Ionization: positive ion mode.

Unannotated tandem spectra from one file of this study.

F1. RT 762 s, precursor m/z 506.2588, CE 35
498.2300	999
484.6981	492
173.1285	349
401.2028	324
201.1234	284
441.2089	219
485.1993	215
383.1925	196
499.2328	176
272.1603	158
496.2763	117
406.2006	116
486.2904	89
488.4819	78
314.1713	76
384.1892	68
497.2504	66
439.7394	66
201.0871	62
402.2063	58
425.7424	57
247.1288	54
373.2069	43
406.7017	41
497.7548	41
448.6871	38
442.2112	36
475.6921	35

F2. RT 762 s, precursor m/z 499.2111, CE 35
442.6687	999
443.1701	385
385.1554	165
433.6635	160
490.2056	89
443.6709	86
434.1642	68
490.7018	62
385.6571	55
376.1501	31

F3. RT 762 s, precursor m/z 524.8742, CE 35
263.1382	999
510.2097	649
489.5267	446
510.5446	424
489.8607	412
436.1468	393
435.1456	390
466.2289	290
475.8508	268
476.1896	260
509.5389	217
509.8747	212
460.8523	200
490.1947	169
421.7004	163
469.7246	159
461.1864	152
510.8795	144
470.1592	139
264.1420	135
428.5005	117
428.8348	111
420.0953	109
514.6978	107
492.1540	107
312.1553	100
422.2016	99
393.0847	88

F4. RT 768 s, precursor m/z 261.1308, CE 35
237.9081	999
95.0604	453
219.8976	290
160.9756	274
255.9185	134
178.9861	110
237.0713	110
243.2104	109
218.1647	109
243.1009	100
146.0446	98
192.0767	86
136.0504	76
233.1646	73
219.9905	70
232.1160	63
120.0806	50
244.0942	47
243.1127	42
238.0750	41
136.1119	40
233.1282	38
233.0697	38
106.0649	34
239.0391	34
243.1367	34
238.9097	33
217.1048	32

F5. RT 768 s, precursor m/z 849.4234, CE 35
752.3917	999
752.0580	806
752.7254	664
753.0595	253
698.3740	251
698.0399	223
698.7082	133
699.0429	40
753.3938	35

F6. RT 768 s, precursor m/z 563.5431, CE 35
535.5226	999
535.2722	899
535.7729	593
251.1501	288
555.0343	272
536.0233	265
554.7837	229
324.6657	171
555.2846	168
539.7986	116
380.1927	108
496.2826	105
546.0341	103
391.8607	100
234.1235	91
545.7832	89
389.1872	73
555.5349	73
536.2739	73
540.2999	63
496.7835	59
546.2850	57
392.1951	55
487.2767	55
482.2199	55
531.0201	54
325.1671	51
538.7609	48

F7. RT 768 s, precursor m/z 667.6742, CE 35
630.8039	999
631.3047	640
581.2928	532
587.2892	405
581.6258	368
580.9618	329
638.3252	288
624.6599	284
624.9941	281
637.9913	274
631.8053	247
655.9981	245
353.1814	208
587.7887	193
656.3314	183
638.6591	172
581.9589	168
644.3290	157
625.3281	150
643.9947	149
655.6672	126
482.2234	124
586.9649	113
246.1555	98
656.6646	96
324.6655	95
644.6629	89
632.3111	77

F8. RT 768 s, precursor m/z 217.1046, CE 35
176.9718	999
198.1124	929
200.1280	634
126.0914	420
194.9736	272
208.0141	230
155.0702	191
170.1176	152
199.9878	139
200.0917	134
173.0805	132
80.9479	123
182.0269	119
190.0030	109
199.1447	109
189.1022	107
199.1148	107
184.0427	104
200.0718	100
198.1487	88
147.1168	84
161.1324	82
133.1011	77
200.0375	77
84.0808	76
199.0963	72
190.0868	66
188.0920	58

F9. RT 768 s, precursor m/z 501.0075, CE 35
391.8613	999
392.1950	569
405.7215	561
482.2201	425
492.0021	259
406.2228	240
492.2526	231
482.7208	167
420.8716	167
492.5032	111
421.2057	103
391.7252	101
353.1818	92
396.7159	80
483.2223	72
445.2426	64
392.8620	62
406.7241	61
414.7267	50
324.6660	49
440.4756	42
392.2233	38
440.7256	38
492.7536	37
445.7440	34
348.2077	33
397.2145	30

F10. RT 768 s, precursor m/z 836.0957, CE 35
815.0970	999
814.7634	751
815.4306	667
815.7642	302
719.0260	101
809.0922	94
718.6918	91
809.4249	84
812.7512	82
816.0980	72
619.3200	71
719.3596	63
812.4175	61
759.3906	58
732.4043	58
490.2771	55
813.0858	55
697.6933	53
756.7209	49
809.7583	49
808.7595	48
697.3589	46
756.3860	44
759.8925	43
757.0546	38
462.2823	36
791.0843	33
727.3911	32

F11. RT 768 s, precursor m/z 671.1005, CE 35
634.0748	999
633.8246	781
634.3251	709
638.5771	697
638.8294	555
638.3266	536
598.3238	400
639.0831	360
634.5759	329
598.0731	301
598.5741	271
581.7860	270
662.3453	255
662.0950	194
639.3366	184
582.2871	168
525.2439	164
629.5720	149
657.3448	143
605.3183	143
634.8259	129
662.5962	127
584.6559	122
629.8232	117
598.8243	114
609.8210	113
655.3470	108
584.9909	107

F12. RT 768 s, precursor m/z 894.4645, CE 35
851.1000	999
851.4373	831
657.3451	784
850.7657	705
797.4291	610
851.7764	579
845.0966	563
797.0950	514
812.7576	483
882.7903	448
844.7625	432
812.4234	399
797.7634	397
806.7540	395
856.4771	369
845.4299	360
813.0918	345
882.4572	324
883.1231	322
806.4197	311
732.3675	280
412.1614	271
852.1143	266
430.1721	250
807.0883	228
581.7852	222
732.8687	220
658.3516	219

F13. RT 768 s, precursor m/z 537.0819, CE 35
507.4612	999
507.6614	741
507.2611	713
507.8618	368
525.2444	329
526.4756	318
524.4791	228
525.7454	218
524.2787	201
247.1290	199
524.6794	197
526.6760	183
520.8765	160
503.8596	159
524.8792	157
521.0765	147
526.2776	131
503.6591	122
508.0622	118
504.0608	117
417.2035	95
520.6760	93
511.0636	93
521.2764	87
526.8770	87
510.8632	79
511.2655	77
388.1933	71

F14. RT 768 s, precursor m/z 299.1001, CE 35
283.1750	999
152.0318	669
142.0626	288
281.2476	229
276.8965	184
282.1338	133
281.0897	120
280.2359	118
280.2630	116
106.0651	91
263.2367	42
270.0977	39

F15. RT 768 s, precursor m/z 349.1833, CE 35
349.1830	999
175.0334	385
325.8709	294
321.0230	228
331.1525	135
305.1566	113
302.8891	67
302.9146	65
320.9251	55
326.8772	44
326.9450	43
135.0018	40
251.1247	35
331.0915	32
291.1195	32
288.9212	28
280.8899	26
290.9798	23
308.8451	21
281.9038	21
229.1426	19
332.1554	18
308.8983	17
331.1149	17
327.1838	16
185.0911	15
260.8999	14
339.6504	12

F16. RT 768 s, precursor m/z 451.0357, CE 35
383.2204	999
392.8863	262
386.8828	223
383.8890	216
420.9154	150
391.8608	120
421.2491	107
430.2466	102
321.8153	99
393.2204	94
389.1874	79
387.2175	72
392.1948	71
324.6658	69
322.1493	42
311.1713	40
384.2230	39
430.9153	38

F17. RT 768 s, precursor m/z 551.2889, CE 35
525.2712	999
525.0699	841
525.4708	758
525.6713	415
247.1285	238
542.0875	152
542.4890	145
525.8725	127
542.2954	120
521.6680	113
446.8859	100
538.6859	99
417.8757	97
201.0865	90
380.1802	86
521.8686	86
173.0919	84
544.0856	79
542.8061	50
542.6882	39
521.4685	35

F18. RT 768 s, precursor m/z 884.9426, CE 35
691.2973	999
802.4206	407
778.3294	398
802.9218	341
692.2997	279
750.3787	255
852.9444	248
853.4457	225
380.1932	222
828.3979	148
621.3359	144
828.9026	134
627.2989	127
779.3327	125
481.1603	116
803.4229	111
737.8997	104
493.2773	89
867.4261	85
751.3812	81
853.9472	81
526.2511	81
793.4156	80
738.4006	77
867.9268	74
793.9156	74
673.2867	57
251.1505	55

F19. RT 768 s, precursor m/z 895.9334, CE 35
863.9338	999
864.4348	796
864.9359	257
813.4106	179
800.3099	179
813.9110	140
770.8615	104
713.2778	102
380.1927	99
839.3901	98
878.9146	84
750.3777	75
855.4276	74
839.8923	72
854.9280	67
771.3636	67
878.4162	62
748.8884	60
886.9270	58
801.3128	56
736.3117	54
621.3347	46
749.3905	43
807.3911	42
814.4122	42
761.8561	41
849.3952	41
807.8930	40

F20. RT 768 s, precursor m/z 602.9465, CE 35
565.2514	999
565.5856	849
565.9193	400
581.6132	374
581.9475	298
591.2677	294
251.1501	235
591.6015	220
582.2817	132
591.9350	125
566.2518	111
559.2474	109
543.9185	98
547.9313	94
559.5822	89
544.2528	82
234.1235	75
548.2649	68
529.2296	65
575.6093	59
380.1927	58
592.9426	55
575.9438	53
559.9162	52
593.2755	47
580.9413	46
590.9395	43
529.7317	39

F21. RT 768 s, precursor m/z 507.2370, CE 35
455.8785	999
456.2129	745
466.2294	459
263.1384	440
488.2293	326
488.5638	312
456.5472	265
367.1609	172
252.1334	144
421.7004	120
467.2327	100
488.8975	94
443.7059	77
155.0806	73
312.1546	72
456.8819	41
408.1871	40
422.2020	36
264.1415	31

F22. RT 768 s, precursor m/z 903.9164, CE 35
871.9163	999
872.4173	705
821.3927	450
821.8940	316
872.9181	193
862.9112	188
863.4118	154
756.8714	147
830.4001	112
757.3727	95
888.9101	89
822.3946	87
830.9000	72
894.9101	70
849.9208	70
886.4039	69
870.9087	67
856.9105	67
885.9048	65
812.3875	59
889.4113	59
857.4122	58
871.4105	50
812.8876	48
850.4235	48
863.9124	45
829.9069	44
807.3939	35

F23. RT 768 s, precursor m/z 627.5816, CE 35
587.2878	999
619.0726	731
618.8229	712
619.3215	711
559.3063	639
587.7886	561
324.6657	532
615.8478	484
605.8177	429
605.5674	398
558.8118	360
559.8061	308
616.3472	300
389.1875	295
619.5729	286
606.0682	269
588.2900	240
618.3362	207
605.3188	206
501.2637	206
490.2772	191
246.1560	167
595.2844	163
618.5751	155
501.5982	148
494.7653	144
325.1676	143
601.3143	131

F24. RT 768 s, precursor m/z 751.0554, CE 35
654.3334	999
654.6679	985
713.6946	871
713.3604	728
698.0411	644
655.0023	497
714.0286	469
739.3762	456
739.7099	412
380.1928	393
727.7102	339
687.3473	318
251.1504	264
600.6504	261
740.0435	260
668.0079	255
667.6730	251
600.3155	245
727.3749	237
630.8037	230
687.8472	190
714.3639	190
698.3742	181
668.3423	166
631.3032	150
630.3483	148
621.3357	135
587.2885	134

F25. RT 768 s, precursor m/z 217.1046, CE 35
194.0025	999
176.9719	730
155.0703	150
199.9879	105
173.0808	82
208.0142	76
199.0964	67
161.1323	66
189.0910	66
147.1168	66
198.1124	60
133.1010	58
195.0057	52
190.0038	48
175.9920	48
189.0543	46
175.1483	43
199.1080	43
80.9477	40
175.0755	37
189.1019	36
135.1166	36
199.1475	34
194.9737	32
158.9615	30

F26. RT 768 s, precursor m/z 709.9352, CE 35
655.7473	999
661.5464	976
661.3460	963
655.9477	842
661.7465	736
655.5468	649
656.1481	546
661.1456	543
658.1416	398
657.9416	393
656.3493	323
661.9470	310
694.9292	270
657.7399	240
658.3428	230
662.1482	204
695.0721	196
695.2142	139
694.7856	117
656.5490	107
658.5431	104
635.5273	93
695.3583	81
652.1440	79
635.3233	79
652.3452	74
690.9307	69
652.5439	65

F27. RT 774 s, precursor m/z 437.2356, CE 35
437.2351	999
391.2847	30
288.9209	28
261.1094	26
393.2090	20
318.1980	15
415.2385	7
298.0519	7

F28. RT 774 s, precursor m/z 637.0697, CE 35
274.0917	999
630.3469	444
292.1023	352
630.6819	190
445.7214	133
275.0951	131
523.7816	104
524.0326	100
538.2983	83
454.1555	54
538.6329	52
524.2840	47
446.2232	44

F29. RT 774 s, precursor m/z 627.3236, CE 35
611.5743	999
611.3240	776
611.8246	716
612.0750	307
595.2850	243
606.7966	181
615.8451	158
595.7863	145
559.3037	120
563.2858	113
612.3254	108
616.3467	103
609.8151	95
490.2772	92
609.5646	76
610.0655	76
607.0713	73
563.7873	68
559.8054	67
619.3196	57
596.2862	57
607.3073	52
332.6632	47
335.2077	41
397.1855	41
353.2182	41
462.2821	36
246.1561	35

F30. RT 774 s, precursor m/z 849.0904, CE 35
752.3920	999
752.0584	815
752.7257	640
698.3743	251
698.0403	238
753.0596	234
698.7085	141
699.0424	45
753.3938	39

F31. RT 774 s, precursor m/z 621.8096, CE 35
536.7563	999
537.2572	489
537.7586	95
510.2303	34

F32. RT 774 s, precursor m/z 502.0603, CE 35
490.2165	999
489.4609	545
490.7177	450
489.2602	393
489.6613	377
397.1917	370
472.2609	192
489.8618	192
458.2174	183
332.6632	182
491.2179	176
439.9099	124
486.0587	102
485.8589	99
466.2575	97
440.2447	91
490.2756	85
485.6576	82
430.9125	80
397.8602	77
490.0627	76
458.7187	75
404.8958	73
366.7051	72
426.2033	64
486.2578	63
433.9063	63
472.9295	60

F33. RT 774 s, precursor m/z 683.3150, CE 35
577.2744	999
577.7758	553
263.1380	290
527.7402	160
578.2770	136
312.1544	131
674.3091	130
552.2484	126
528.2414	85
634.2980	81
552.7501	68
213.0859	66
674.8103	63
524.2344	55
609.7803	52
600.7748	46
538.2506	46
264.1414	39
400.1970	35
635.2967	35
661.2935	33
634.7876	32
382.1867	30

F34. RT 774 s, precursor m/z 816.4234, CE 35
681.3563	999
651.8614	550
652.3630	323
682.3590	309
687.3802	265
721.8853	256
783.3994	232
678.3699	205
722.3866	177
687.8814	146
778.9073	124
678.8708	115
584.3034	112
765.3898	109
712.8800	102
779.4078	101
750.3958	101
784.4017	75
652.8653	75
750.8977	74
669.3654	68
713.3816	63
722.8881	48
798.4115	46
741.3917	44
627.2988	41
277.1136	39
405.2492	32

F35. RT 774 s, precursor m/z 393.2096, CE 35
393.2091	999
324.8926	103
320.8299	83
217.0405	76
375.1161	62
353.0672	59
335.1257	52
302.8193	43
322.2522	42
349.1827	42
335.0560	39
346.9402	38
375.1404	37
375.1786	34
352.1930	34
175.0330	31
324.9152	30
382.9548	28
321.0228	27
149.0221	26
281.1715	26
332.9481	20
376.1261	14
269.1351	11
211.1318	11
364.9069	10
333.9402	9
239.0126	9

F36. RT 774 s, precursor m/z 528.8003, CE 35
229.1546	999
316.1866	196
510.7896	171
407.7369	153
353.1818	143
511.2909	117
230.1583	111
482.2244	82
445.2423	72
408.2379	66
454.2482	65
398.7317	62
215.1390	47
243.1339	43
445.7438	41
429.2705	40
463.2528	37
454.7491	34
225.1234	33
511.7917	33
317.1901	31
371.1925	31

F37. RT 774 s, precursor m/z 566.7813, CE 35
440.2499	999
465.1644	530
551.7417	445
458.2602	371
261.0901	247
552.2422	231
557.7332	218
279.1006	206
240.1341	202
441.2538	201
316.1137	155
447.1535	130
543.2341	122
548.7738	122
557.2414	119
558.2383	115
542.7368	114
557.7837	112
371.2289	104
353.2179	102
492.2548	101
422.2395	90
466.1672	88
552.7430	83
483.2500	77
502.2258	76
549.2721	75
539.4016	72

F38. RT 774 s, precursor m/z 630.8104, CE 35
621.8050	999
622.3059	563
569.2922	161
556.2845	156
622.8064	141
547.2793	96
586.3188	78
556.7862	76
547.7784	72
261.0901	65
465.1645	54
603.7680	49
613.2961	49
612.6059	40
482.2598	39
570.2948	38
279.1008	37
588.7628	34
604.2677	31

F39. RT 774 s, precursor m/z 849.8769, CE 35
822.8610	999
823.3618	793
807.8558	370
808.3569	278
823.8627	203
813.8557	146
814.3571	115
808.8582	77
768.8500	60
645.3320	50
445.2517	42
814.8578	37
769.3509	37
574.2940	34

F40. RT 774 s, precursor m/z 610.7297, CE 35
564.5017	999
547.0954	804
581.1089	742
577.5064	661
577.7075	647
547.2950	637
564.7019	607
581.3097	587
546.8944	568
580.9088	565
584.7107	562
577.3059	522
564.3008	483
560.6446	431
560.9782	420
581.5097	415
603.5247	414
545.7991	402
603.7259	401
561.0987	370
560.9005	368
584.9114	367
564.9022	354
545.5481	349
547.4963	346
561.3073	308
577.9073	300
584.5108	284

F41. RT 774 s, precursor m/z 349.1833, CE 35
269.0740	999
349.1829	206
270.0774	150
175.0341	125
321.0241	92
325.8709	50
331.1531	34
305.1571	33
280.9620	32
303.1703	31

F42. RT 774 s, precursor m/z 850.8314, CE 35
814.8183	999
814.6178	866
796.0948	790
803.2133	663
803.4146	581
440.1757	539
814.4175	508
803.0130	493
795.7588	441
815.0181	441
788.2054	436
788.4075	359
803.6143	295
796.4296	286
810.1632	262
810.4130	250
780.4047	243
701.3612	240
802.8136	235
776.6028	233
701.5604	231
803.8175	227
815.2173	226
788.0070	219
780.2043	214
762.7967	193
788.6087	182
762.9989	181

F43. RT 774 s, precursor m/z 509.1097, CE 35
495.7722	999
495.6046	963
490.2163	935
484.4271	879
484.2600	839
495.4382	545
484.5929	389
501.6078	344
484.0925	343
490.7182	301
397.1934	281
495.9390	277
284.1607	238
496.8509	227
497.2516	210
233.1498	207
501.7759	201
487.2611	177
500.2704	123
458.2175	115
500.1039	104
500.4363	97
497.0516	91
493.2492	87
445.9016	86
332.6627	84
498.6063	73
498.4409	68

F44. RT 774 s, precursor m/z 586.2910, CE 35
501.2377	999
501.7387	470
502.2400	96

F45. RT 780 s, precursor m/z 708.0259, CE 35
686.6925	999
687.0268	991
687.3611	623
687.6949	253
229.1544	248
681.0193	206
681.3519	179
664.6606	130
681.6878	96
664.3268	96
665.3285	84
665.6615	81
573.3374	76
670.6643	75
670.3315	70
298.1549	64
688.0277	60
696.3462	56
696.6790	55
664.9939	49
661.2931	48
680.6896	44
670.9984	44
682.0193	43
654.3121	42
653.9758	39
697.3286	37
665.9912	36

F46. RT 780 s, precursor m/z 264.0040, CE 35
236.0087	999
217.9981	280
241.9176	161
245.2262	93
237.0035	61
241.0154	55
223.8653	53
222.9923	53
223.9066	52
241.9010	52
205.0832	48
239.9036	38
218.9930	31

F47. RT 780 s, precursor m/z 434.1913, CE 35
375.1174	999
416.2567	205
376.1209	124
235.1075	57
417.2592	55
405.2124	37
357.1590	33
417.1814	32

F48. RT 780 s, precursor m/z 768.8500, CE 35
645.3312	999
574.2938	580
445.2514	577
758.4150	523
675.8173	324
646.3338	254
676.3186	204
759.4169	168
632.2154	141
575.2966	128
460.1671	107
666.8119	99
446.2540	98
614.2051	88
632.3013	84
759.8437	77
667.3139	75
388.2300	74
750.8383	64
442.1567	63
632.8029	55
743.2623	46
676.8203	46
446.1516	36
706.3036	36
331.2083	30

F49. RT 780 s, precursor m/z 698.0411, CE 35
630.3477	999
630.6815	933
631.0154	460
631.3495	135
445.7217	65
605.9913	49
606.3255	45
538.2984	35
446.2235	30

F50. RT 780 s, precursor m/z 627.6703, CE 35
577.9681	999
578.3023	906
615.9962	829
615.6627	813
616.3294	515
578.6362	425
249.0981	372
583.9720	309
584.3063	292
362.1823	246
247.1287	197
584.9892	158
616.6627	156
584.6478	153
267.1087	129
609.6588	123
578.9711	115
603.8274	108
539.9608	105
606.3309	103
221.1031	101
380.1930	99
609.9932	98
539.6256	86
606.6658	79
604.3288	77
600.8263	75
449.2143	75

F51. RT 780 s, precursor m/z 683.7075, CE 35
640.3432	999
640.0089	971
646.3477	908
672.0323	824
634.3392	747
634.0056	705
640.6790	663
646.0125	633
672.3656	603
671.7005	528
634.6726	461
645.8491	408
646.6809	336
641.0190	331
628.3338	301
672.6986	282
636.8438	258
568.3142	257
577.3195	223
603.3324	209
602.9983	207
630.3819	205
628.6667	195
635.0068	195
353.1816	191
637.3443	183
568.8152	180
448.7450	172
